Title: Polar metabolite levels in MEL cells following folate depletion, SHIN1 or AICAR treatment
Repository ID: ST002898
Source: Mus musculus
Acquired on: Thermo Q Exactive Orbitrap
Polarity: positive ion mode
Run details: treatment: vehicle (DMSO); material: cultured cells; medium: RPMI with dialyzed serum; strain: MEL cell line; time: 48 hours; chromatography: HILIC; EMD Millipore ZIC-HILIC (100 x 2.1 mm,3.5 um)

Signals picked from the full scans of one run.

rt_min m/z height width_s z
1.63 339.289 4.9e6 7 1
1.63 385.274 2.7e6 7 1
1.65 902.395 1.3e7 9 1
1.65 838.559 3.0e6 9 1
1.65 904.592 2.1e6 12 1
1.65 577.520 2.1e6 9 1
1.65 836.544 2.0e6 9 1
1.67 885.368 1.1e7 9 1
1.67 869.373 7.1e6 7 1
1.67 654.332 2.6e6 9 1
1.67 886.404 2.1e6 7 1
1.70 84.284 3.2e6 9 -
1.72 391.285 1.6e7 10 1
1.72 81.394 4.0e6 7 -
1.72 149.024 3.7e6 22 -
1.72 764.522 2.9e6 17 1
1.74 758.569 1.2e8 22 1
1.74 784.585 3.5e7 20 1
1.74 730.539 3.2e7 17 1
1.74 704.523 2.6e7 19 -
1.74 338.342 2.3e7 15 1
1.74 808.585 1.7e7 17 1
1.74 782.569 1.6e7 19 1
1.74 756.554 1.5e7 17 1
1.74 806.570 1.2e7 14 1
1.74 832.586 1.0e7 16 1
1.74 810.600 9.1e6 22 1
1.74 780.554 7.8e6 17 1
1.74 744.555 7.0e6 20 1
1.74 834.601 6.8e6 19 1
1.74 718.539 5.8e6 22 1
1.74 766.537 5.4e6 22 1
1.74 768.590 5.0e6 23 1
1.74 84.285 4.8e6 9 -
1.74 740.523 4.3e6 22 1
1.74 794.604 4.3e6 17 1
1.74 771.609 3.5e6 24 -
1.74 754.538 3.4e6 17 1
1.74 742.575 3.0e6 22 1
1.74 804.555 2.9e6 11 1
1.74 679.510 2.7e6 19 1
1.74 792.590 2.6e6 16 1
1.74 796.621 2.3e6 26 1
1.74 728.523 2.2e6 14 1
1.74 766.573 2.2e6 14 1
1.74 790.536 2.1e6 16 1
1.74 84.396 2.1e6 22 -
1.74 226.180 2.1e6 16 -
1.77 776.581 4.7e6 17 1
1.77 702.507 2.2e6 14 -
1.79 434.384 2.2e6 14 1
1.81 732.554 1.2e8 24 1
1.81 376.260 3.7e7 13 1
1.81 706.538 1.5e7 24 1
1.81 361.222 1.2e7 11 1
1.81 705.526 1.1e7 19 -
1.81 772.585 1.0e7 24 1
1.81 745.594 9.6e6 26 -
1.81 770.605 8.0e6 24 -
1.81 678.507 7.0e6 20 -
1.81 378.249 5.4e6 12 -
1.81 735.571 4.3e6 36 1
1.81 812.616 3.8e6 24 -
1.81 87.399 3.8e6 11 -
1.81 84.283 2.1e6 14 -
1.81 81.506 2.1e6 22 -
1.81 184.073 2.1e6 29 -
1.82 393.286 1.2e8 13 1
1.82 391.342 5.4e6 16 1
1.82 352.321 2.0e6 13 1
1.84 786.601 9.7e7 26 1
1.84 718.575 2.5e7 26 1
1.84 84.509 5.7e6 22 -
1.84 692.559 2.9e6 33 -
1.84 84.620 2.6e6 32 -
1.84 336.326 2.6e6 16 1
1.84 768.551 2.4e6 24 -
1.84 408.369 6.8e6 16 1
1.84 352.160 4.4e6 10 -
1.86 760.585 1.5e8 33 1
1.86 746.606 3.7e7 40 1
1.86 744.591 1.9e7 27 -
1.86 772.621 1.3e7 37 1
1.86 746.570 1.2e7 26 1
1.86 814.632 4.3e6 36 1
1.86 716.559 3.1e6 23 1
1.86 774.598 2.9e6 36 -
1.86 413.324 2.1e6 13 1
1.86 81.393 2.1e6 7 -
1.89 734.563 1.5e7 29 -
1.89 84.508 2.9e6 24 -
1.91 236.113 1.1e7 9 1
1.91 159.065 7.1e6 9 1
1.96 524.372 5.7e6 19 -
1.96 522.356 7.4e6 17 1
1.98 228.196 1.1e7 19 1
1.98 703.575 2.9e6 42 1
2.01 243.048 5.5e6 7 1
2.01 774.635 4.7e6 56 -
2.01 748.613 4.3e6 43 -
2.01 297.217 2.4e6 12 1
2.01 265.155 2.0e6 9 -
2.03 238.092 9.9e7 7 1
2.03 221.066 5.0e7 9 1
2.03 161.045 2.4e6 9 -
2.05 197.056 1.1e7 9 1
2.05 163.133 2.1e6 9 -
2.05 251.185 2.1e6 7 1
2.08 496.340 1.5e7 17 1
2.08 482.361 3.9e6 16 1
2.08 128.034 2.5e6 7 -
2.08 371.327 2.4e6 13 -
2.08 494.325 2.3e6 16 1
2.10 188.056 3.2e6 14 -
2.10 292.103 2.6e6 9 1
2.11 283.056 8.5e6 6 1
2.13 176.056 1.2e7 9 1
2.13 200.056 6.0e6 13 1
2.15 309.127 1.5e7 8 1
2.15 239.103 6.1e6 10 -
2.15 268.066 4.7e6 6 1
2.15 84.509 3.2e6 16 -
2.16 343.296 2.1e7 10 1
2.17 254.087 1.9e7 6 1
2.17 226.180 1.1e7 7 1
2.17 244.191 8.8e6 9 1
2.17 219.050 8.5e6 6 1
2.17 214.071 2.7e6 29 -
2.17 388.255 2.6e6 7 1
2.17 775.640 2.4e6 52 -
2.17 300.290 2.4e6 13 -
2.17 290.087 2.3e6 9 1
2.17 229.034 2.1e6 7 -
2.20 230.066 1.2e7 9 1
2.20 202.071 6.0e6 10 1
2.20 148.061 3.2e6 7 -
2.20 151.050 2.5e6 7 -
2.20 259.043 2.0e6 6 -
2.20 344.228 2.9e6 7 1
2.22 167.045 5.6e6 9 -
2.22 192.087 5.5e6 9 -
2.22 170.045 4.9e6 9 -
2.22 261.061 4.8e6 6 1
2.22 206.066 3.7e6 20 -
2.22 162.076 2.9e6 12 -
2.22 232.045 2.7e6 7 -
2.22 197.092 2.1e6 9 -
2.23 281.098 2.7e6 4 -
2.25 218.066 3.0e8 7 1
2.25 199.072 4.7e7 7 1
2.25 130.050 1.9e7 9 1
2.25 186.040 1.5e7 9 1
2.25 251.176 1.0e7 7 1
2.25 315.264 9.0e6 7 1
2.25 236.077 9.0e6 9 1
2.25 310.249 8.1e6 7 1
2.25 258.059 7.1e6 6 1
2.25 158.045 6.1e6 9 -
2.25 235.093 5.4e6 9 -
2.25 243.098 5.3e6 9 1
2.25 211.108 5.2e6 9 -
2.25 300.202 4.3e6 4 1
2.25 248.077 3.9e6 17 -
2.25 232.082 3.5e6 23 -
2.25 332.098 3.4e6 6 1
2.25 227.066 3.2e6 16 -
2.25 213.051 3.0e6 11 -
2.25 160.061 2.9e6 9 -
2.25 811.668 2.3e6 48 -
2.25 289.103 2.0e6 15 -
2.27 183.077 6.0e7 7 1
2.27 178.071 2.1e7 6 1
2.27 239.149 1.0e7 7 -
2.27 222.097 9.0e6 7 1
2.27 250.092 5.4e6 17 -
2.27 264.108 5.3e6 6 1
2.27 274.092 4.4e6 5 1
2.27 259.093 3.5e6 6 -
2.27 187.072 3.2e6 10 -
2.27 234.097 3.0e6 16 -
2.27 256.176 3.0e6 3 1
2.27 224.056 3.0e6 12 -
2.27 192.160 2.6e6 7 -
2.27 189.087 2.2e6 14 -
2.27 424.126 2.1e6 4 -
2.27 247.093 2.1e6 10 -
2.28 287.233 8.6e6 5 1
2.29 155.082 5.1e6 12 -
2.29 169.061 2.9e6 14 -
2.29 117.055 2.1e6 23 -
2.32 185.056 1.1e8 13 1
2.32 171.040 9.0e6 13 1
2.32 141.066 4.6e6 9 -
2.32 153.030 2.6e6 12 -
2.34 203.055 1.0e8 12 1
2.34 238.092 4.2e7 12 1
2.34 243.048 1.3e7 10 1
2.34 143.034 9.2e6 13 -
2.34 221.066 8.3e6 16 1
2.34 175.060 7.3e6 12 -
